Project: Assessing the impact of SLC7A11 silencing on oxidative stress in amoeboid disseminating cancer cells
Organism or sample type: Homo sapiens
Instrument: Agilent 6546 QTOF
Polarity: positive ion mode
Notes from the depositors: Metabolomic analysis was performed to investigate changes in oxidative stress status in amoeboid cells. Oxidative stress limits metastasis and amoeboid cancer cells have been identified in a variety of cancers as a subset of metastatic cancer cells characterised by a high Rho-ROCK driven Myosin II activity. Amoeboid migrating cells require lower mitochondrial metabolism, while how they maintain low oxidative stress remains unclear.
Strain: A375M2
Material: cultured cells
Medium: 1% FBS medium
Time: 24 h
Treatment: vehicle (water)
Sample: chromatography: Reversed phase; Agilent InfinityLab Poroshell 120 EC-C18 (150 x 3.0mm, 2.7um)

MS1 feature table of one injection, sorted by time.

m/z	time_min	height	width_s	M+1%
653.925	18.86	1.4e4	35	-
381.144	18.86	8.3e3	4	-
1293.767	18.86	8.1e3	28	71
1381.820	18.86	6.2e3	28	81
1338.798	18.86	5.6e3	30	49
222.148	18.88	3.5e4	6	17
773.398	18.88	2.5e4	6	58
383.124	18.88	2.0e4	6	27
343.131	18.88	1.4e4	6	-
166.085	18.88	1.1e4	6	-
611.875	18.88	9.5e3	38	-
399.097	18.88	7.8e3	4	-
755.389	18.89	3.6e4	5	44
105.043	18.89	1.3e4	6	-
895.511	18.89	1.1e4	6	67
602.443	18.89	9.6e3	6	-
1205.716	18.89	8.8e3	27	-
879.515	18.89	7.7e3	6	59
1288.812	18.89	6.1e3	21	77
113.132	18.89	5.7e3	38	-
1245.790	18.89	5.6e3	27	-
247.072	18.91	1.3e4	7	-
193.100	18.91	1.1e4	5	-
115.053	18.91	9.4e3	6	-
609.398	18.91	7.7e3	29	-
1337.793	18.91	7.0e3	29	-
806.565	18.91	6.9e3	9	-
581.254	18.91	6.3e3	6	-
587.384	18.91	6.1e3	35	65
520.340	18.91	5.9e3	8	-
654.430	18.91	5.7e3	10	-
757.402	18.93	1.6e4	6	51
520.332	18.93	7.3e3	17	-
413.191	18.94	3.1e4	5	35
301.139	18.94	2.3e4	46	-
1249.742	18.94	8.3e3	29	63
391.210	18.94	6.5e3	4	-
1156.733	18.94	5.5e3	34	84
558.418	18.96	1.1e4	6	36
280.161	18.96	1.0e4	35	-
